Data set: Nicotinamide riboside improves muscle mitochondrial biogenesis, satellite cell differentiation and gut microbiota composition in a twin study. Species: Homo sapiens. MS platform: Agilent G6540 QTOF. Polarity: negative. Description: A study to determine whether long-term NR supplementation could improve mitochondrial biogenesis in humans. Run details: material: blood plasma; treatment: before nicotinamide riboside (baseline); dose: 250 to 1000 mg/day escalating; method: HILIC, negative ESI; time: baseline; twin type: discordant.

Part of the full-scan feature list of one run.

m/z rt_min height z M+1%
344.985 5.09 1.1e3 - -
316.989 5.10 8.1e2 - -
723.002 5.10 7.9e2 - -
644.995 5.11 9.1e2 - -
186.104 5.13 9.1e2 - -
747.009 5.13 9.0e2 - -
533.000 5.14 7.9e2 - -
559.002 5.15 9.0e2 - -
426.986 5.15 7.8e2 - -
396.993 5.16 8.6e2 - -
676.999 5.16 8.6e2 - -
460.988 5.16 7.9e2 - -
368.994 5.17 1.0e3 - -
254.990 5.17 9.5e2 - -
442.993 5.17 8.7e2 - -
298.992 5.17 8.3e2 - -
228.991 5.17 7.8e2 - -
256.988 5.17 7.6e2 - -
488.988 5.18 1.1e3 - -
548.998 5.18 9.1e2 - -
578.998 5.18 8.6e2 - -
378.992 5.18 7.7e2 - -
453.001 5.18 7.7e2 - -
631.004 5.19 1.0e3 - -
274.992 5.19 1.0e3 - -
537.002 5.19 9.7e2 - -
428.994 5.19 8.5e2 - -
476.989 5.19 8.1e2 - -
370.998 5.20 1.1e3 - -
350.992 5.20 1.1e3 - -
468.990 5.20 9.1e2 - -
444.989 5.21 9.7e2 - -
366.997 5.21 8.3e2 - -
496.996 5.21 7.7e2 - -
759.003 5.22 9.1e2 - -
590.995 5.22 8.9e2 - -
208.986 5.22 8.8e2 - -
500.995 5.22 8.6e2 - -
527.002 5.22 8.3e2 - -
772.996 5.22 8.2e2 - -
509.003 5.22 8.1e2 - -
422.994 5.22 7.8e2 - -
304.986 5.23 9.4e2 - -
534.993 5.23 9.2e2 - -
280.984 5.23 9.1e2 - -
611.005 5.23 9.0e2 1 35
467.003 5.23 8.6e2 - -
426.986 5.23 8.4e2 - -
320.996 5.23 8.0e2 - -
118.993 5.24 1.2e3 - -
458.991 5.24 1.1e3 - -
615.002 5.24 1.1e3 - -
462.989 5.24 9.6e2 - -
580.992 5.24 9.0e2 - -
415.002 5.24 8.9e2 - -
518.996 5.24 8.8e2 - -
508.990 5.24 8.4e2 - -
312.990 5.24 8.3e2 - -
354.991 5.24 7.8e2 - -
647.003 5.24 7.6e2 - -
440.997 5.25 1.1e3 - -
550.999 5.25 9.9e2 - -
314.990 5.25 9.8e2 - -
433.002 5.25 9.7e2 - -
380.992 5.25 9.7e2 - -
693.000 5.25 9.3e2 - -
470.999 5.25 9.1e2 - -
420.995 5.25 9.0e2 - -
589.000 5.25 8.6e2 - -
320.999 5.25 8.0e2 - -
316.041 5.26 1.1e3 - -
418.995 5.26 1.1e3 - -
286.992 5.26 1.0e3 - -
484.999 5.26 9.4e2 - -
464.999 5.26 9.0e2 - -
416.995 5.26 8.8e2 - -
610.996 5.26 8.7e2 - -
568.996 5.26 8.6e2 - -
424.990 5.26 8.4e2 - -
825.005 5.26 8.0e2 - -
368.111 5.26 7.9e2 - -
622.999 5.26 7.8e2 - -
462.998 5.26 7.8e2 - -
567.003 5.26 7.6e2 - -
456.994 5.27 1.2e3 - -
324.993 5.27 1.1e3 - -
176.998 5.27 1.1e3 - -
562.996 5.27 8.4e2 - -
687.000 5.27 7.6e2 - -
290.997 5.27 7.6e2 - -
325.056 5.28 1.1e3 - -
318.987 5.28 1.1e3 - -
564.996 5.28 1.0e3 - -
532.994 5.28 1.0e3 - -
336.993 5.28 9.7e2 - -
262.993 5.28 9.7e2 - -
468.999 5.28 9.3e2 - -
460.989 5.28 8.5e2 - -
71.014 5.28 8.3e2 - -
558.990 5.28 8.1e2 - -
572.993 5.28 7.9e2 - -
493.002 5.28 7.8e2 - -
629.004 5.28 7.6e2 - -
1033.991 5.30 1.2e3 - -
216.036 5.30 1.2e3 - -
434.993 5.30 8.9e2 - -
168.990 5.30 8.9e2 - -
414.994 5.30 8.8e2 - -
430.991 5.30 7.7e2 - -
132.868 5.30 7.6e2 - -
661.001 5.30 7.6e2 - -
275.059 5.31 1.2e3 - -
113.989 5.31 1.1e3 - -
436.994 5.31 1.1e3 - -
307.000 5.31 9.5e2 - -
574.999 5.31 9.3e2 - -
250.994 5.31 8.7e2 - -
450.996 5.32 1.0e3 - -
561.000 5.32 8.5e2 - -
644.989 5.32 8.4e2 - -
296.998 5.32 8.2e2 - -
420.998 5.32 8.1e2 - -
446.996 5.32 7.9e2 - -
416.999 5.33 1.0e3 - -
61.988 5.33 9.7e2 - -
583.001 5.34 1.1e3 - -
192.990 5.34 9.9e2 - -
389.001 5.34 9.5e2 - -
444.978 5.34 8.9e2 - -
466.996 5.34 8.7e2 - -
737.010 5.34 8.4e2 - -
105.019 5.34 8.1e2 - -
412.991 5.34 8.0e2 - -
259.002 5.35 9.9e2 - -
540.997 5.35 9.0e2 - -
488.994 5.35 8.9e2 - -
302.990 5.35 8.9e2 - -
292.988 5.35 8.7e2 - -
336.990 5.35 8.2e2 - -
404.987 5.35 8.2e2 - -
102.957 5.35 8.1e2 - -
492.995 5.35 8.0e2 - -
274.995 5.35 7.9e2 - -
127.001 5.35 7.9e2 - -
332.999 5.36 1.0e3 - -
373.004 5.36 1.0e3 - -
101.024 5.36 9.5e2 - -
318.993 5.36 8.8e2 - -
450.989 5.36 8.7e2 - -
596.996 5.36 8.1e2 - -
744.999 5.36 7.6e2 - -
371.000 5.37 1.1e3 - -
404.995 5.37 9.6e2 - -
438.997 5.37 9.4e2 - -
368.990 5.37 8.8e2 - -
510.996 5.37 8.1e2 - -
621.000 5.37 7.7e2 - -
252.991 5.37 7.7e2 - -
218.989 5.38 1.1e3 - -
547.003 5.38 9.7e2 - -
366.997 5.38 8.0e2 - -
524.999 5.38 7.9e2 - -
426.990 5.38 7.9e2 - -
428.995 5.38 7.8e2 - -
340.999 5.39 1.1e3 - -
386.993 5.39 1.0e3 - -
505.001 5.39 9.6e2 - -
382.999 5.39 8.9e2 - -
572.998 5.39 8.5e2 - -
364.991 5.39 8.5e2 - -
254.989 5.39 8.3e2 - -
380.995 5.39 8.0e2 - -
570.998 5.39 7.9e2 - -
843.003 5.39 7.8e2 - -
143.035 5.40 1.1e3 - -
226.994 5.40 1.1e3 - -
553.000 5.40 9.0e2 - -
692.999 5.40 8.3e2 - -
406.997 5.40 8.2e2 - -
508.998 5.40 7.9e2 - -
581.001 5.40 7.7e2 - -
134.866 5.40 7.7e2 - -
394.985 5.41 1.1e3 - -
300.994 5.41 9.8e2 - -
452.995 5.41 9.2e2 - -
632.998 5.41 8.9e2 - -
518.990 5.41 8.9e2 - -
348.992 5.41 8.7e2 - -
729.003 5.41 8.5e2 - -
609.000 5.41 8.2e2 - -
494.992 5.41 8.1e2 - -
694.993 5.41 7.7e2 - -
130.993 5.42 1.1e3 - -
423.001 5.42 1.1e3 - -
343.044 5.42 8.4e2 - -
598.998 5.42 8.1e2 - -
330.983 5.42 8.1e2 - -
645.001 5.42 7.7e2 - -
482.997 5.43 1.1e3 - -
94.995 5.43 1.0e3 - -
334.995 5.43 9.6e2 - -
516.998 5.43 8.8e2 - -
424.992 5.43 8.7e2 - -
500.990 5.43 8.6e2 - -
480.995 5.43 8.4e2 - -
284.994 5.43 8.4e2 - -
699.004 5.43 8.2e2 - -
663.003 5.43 8.1e2 - -
354.991 5.43 8.1e2 - -
282.997 5.43 7.9e2 - -
286.989 5.43 7.6e2 - -
500.997 5.44 1.0e3 - -
259.000 5.44 1.0e3 - -
653.003 5.44 9.8e2 - -
681.001 5.44 9.1e2 - -
709.007 5.44 7.6e2 - -
304.988 5.45 9.6e2 - -
476.990 5.45 9.6e2 - -
630.999 5.45 9.3e2 - -
532.996 5.45 9.0e2 - -
697.000 5.45 8.6e2 - -
637.003 5.45 8.5e2 - -
502.993 5.45 7.7e2 - -
230.987 5.46 9.8e2 - -
372.998 5.46 8.7e2 - -
448.992 5.46 8.3e2 - -
759.009 5.47 8.0e2 - -
595.000 5.47 7.9e2 - -
350.994 5.49 9.9e2 - -
520.995 5.49 9.1e2 - -
679.000 5.49 8.6e2 - -
458.993 5.50 1.0e3 - -
406.994 5.50 9.1e2 - -
564.996 5.50 9.0e2 - -
549.002 5.50 8.4e2 - -
259.983 5.51 1.1e3 - -
632.999 5.51 7.8e2 - -
504.997 5.52 1.1e3 - -
191.994 5.52 9.4e2 - -
376.989 5.52 9.2e2 - -
737.005 5.53 1.0e3 - -
581.001 5.53 7.6e2 - -
589.001 5.54 9.1e2 - -
464.995 5.55 1.0e3 - -
470.998 5.55 8.3e2 - -
356.992 5.56 7.9e2 - -
374.992 5.58 1.2e3 - -
92.007 5.58 7.9e2 - -
314.992 5.59 9.8e2 - -
508.996 5.59 9.3e2 - -
619.003 5.59 8.7e2 - -
318.984 5.60 1.1e3 - -
296.997 5.61 8.3e2 - -
781.001 5.61 8.1e2 - -
316.989 5.62 1.1e3 - -
548.999 5.62 8.5e2 - -
622.991 5.62 7.7e2 - -
520.911 5.63 1.1e3 - -
656.888 5.63 9.0e2 - -
384.937 5.63 8.9e2 - -
602.994 5.63 8.9e2 - -
180.989 5.64 8.4e2 - -
406.991 5.64 8.1e2 - -
484.994 5.65 7.6e2 - -
350.993 5.66 9.2e2 - -
598.993 5.66 8.0e2 - -
710.999 5.66 8.0e2 - -
302.990 5.66 7.8e2 - -
280.988 5.66 7.7e2 - -
488.997 5.66 7.7e2 - -
505.004 5.67 1.1e3 - -
326.991 5.68 1.1e3 - -
1033.991 5.69 1.1e3 1 48
318.986 5.69 1.0e3 - -
629.005 5.69 8.3e2 - -
698.995 5.69 8.1e2 - -
662.991 5.69 8.0e2 - -
294.983 5.70 1.1e3 - -
537.001 5.70 9.3e2 - -
462.993 5.70 8.4e2 - -
324.990 5.70 8.3e2 - -
354.985 5.70 7.9e2 - -
570.996 5.70 7.6e2 - -
434.991 5.71 8.0e2 - -
391.000 5.71 7.9e2 - -
417.002 5.71 7.7e2 - -
472.995 5.72 9.4e2 - -
487.001 5.72 9.3e2 - -
376.993 5.72 9.1e2 - -
314.989 5.72 8.9e2 - -
554.988 5.72 8.6e2 - -
384.994 5.72 8.4e2 - -
482.995 5.73 1.0e3 - -
573.002 5.73 8.9e2 - -
498.997 5.74 1.0e3 - -
765.008 5.74 8.0e2 - -
350.990 5.75 8.6e2 - -
532.995 5.76 9.8e2 - -
614.996 5.76 8.3e2 - -
565.001 5.77 8.3e2 - -
306.995 5.77 7.9e2 - -
603.001 5.77 7.6e2 - -
336.993 5.78 9.1e2 - -
726.995 5.78 8.9e2 - -
346.994 5.78 8.7e2 - -
446.994 5.78 8.7e2 - -
401.000 5.78 8.5e2 - -
707.001 5.78 8.2e2 - -
572.997 5.78 7.9e2 - -
298.994 5.78 7.6e2 - -
300.994 5.79 1.1e3 - -
226.994 5.79 9.4e2 - -
548.990 5.79 9.0e2 - -
134.865 5.79 8.9e2 - -
569.002 5.79 8.7e2 - -
556.992 5.79 8.5e2 - -
468.991 5.79 8.4e2 - -
314.993 5.79 8.3e2 - -
576.995 5.79 8.0e2 - -
688.996 5.79 7.9e2 - -
617.000 5.79 7.7e2 - -
894.997 5.79 7.7e2 - -
438.994 5.79 7.6e2 - -
132.868 5.79 7.6e2 - -
450.994 5.80 1.0e3 - -
354.988 5.80 9.0e2 - -
783.004 5.80 8.6e2 - -
474.999 5.80 8.4e2 - -
669.002 5.80 8.2e2 - -
560.992 5.80 8.0e2 - -
661.000 5.80 8.0e2 - -
274.994 5.80 7.9e2 - -
292.990 5.80 7.8e2 - -
594.987 5.80 7.7e2 - -
354.992 5.81 9.5e2 - -
290.989 5.81 8.8e2 - -
518.999 5.81 8.6e2 - -
478.998 5.81 7.8e2 - -
408.994 5.82 1.2e3 - -
635.001 5.82 9.7e2 - -
534.993 5.82 9.0e2 - -
466.994 5.82 7.8e2 - -
725.000 5.83 8.0e2 - -
392.990 5.85 8.2e2 - -
320.996 5.85 7.8e2 - -
615.004 5.86 1.0e3 - -
486.994 5.86 8.3e2 - -
819.007 5.86 8.0e2 - -
613.003 5.86 7.9e2 - -
434.993 5.87 8.1e2 - -
350.992 5.88 1.0e3 - -
394.986 5.88 9.0e2 - -
432.995 5.88 8.6e2 - -
318.983 5.88 8.3e2 - -
454.999 5.88 8.2e2 - -
464.997 5.89 1.1e3 - -
516.996 5.89 8.9e2 - -
324.995 5.90 8.7e2 - -
338.993 5.90 8.7e2 - -
388.995 5.90 8.6e2 - -
500.996 5.90 8.3e2 - -
765.006 5.90 7.6e2 - -
268.986 5.91 1.1e3 - -
473.000 5.91 9.4e2 - -
490.990 5.91 9.0e2 - -
296.997 5.91 8.2e2 - -
482.989 5.91 7.6e2 - -
498.988 5.92 7.9e2 - -
825.015 5.93 8.8e2 - -
681.003 5.93 8.0e2 - -
380.992 5.93 7.9e2 - -
583.000 5.94 9.8e2 - -
531.004 5.94 9.4e2 - -
470.992 5.94 9.4e2 - -
508.994 5.94 8.5e2 - -
542.998 5.94 8.2e2 - -
334.994 5.94 8.0e2 - -
599.000 5.94 7.9e2 - -
314.990 5.95 9.7e2 - -
382.998 5.95 8.7e2 - -
640.998 5.95 8.3e2 - -
186.039 5.95 8.2e2 - -
302.991 5.95 7.6e2 - -
376.990 5.96 1.1e3 - -
524.998 5.96 8.4e2 - -
450.989 5.96 8.1e2 - -
471.000 5.96 8.0e2 - -
520.997 5.96 7.9e2 - -
476.999 5.97 9.1e2 - -
400.998 5.97 8.4e2 - -
735.007 5.97 8.0e2 - -
541.000 5.97 7.7e2 - -
483.003 5.98 9.4e2 - -
396.995 5.99 1.0e3 - -
567.001 5.99 9.9e2 - -
723.002 5.99 8.1e2 - -
370.991 5.99 7.8e2 - -
534.999 5.99 7.8e2 - -
448.996 5.99 7.7e2 - -
569.005 6.00 8.4e2 - -
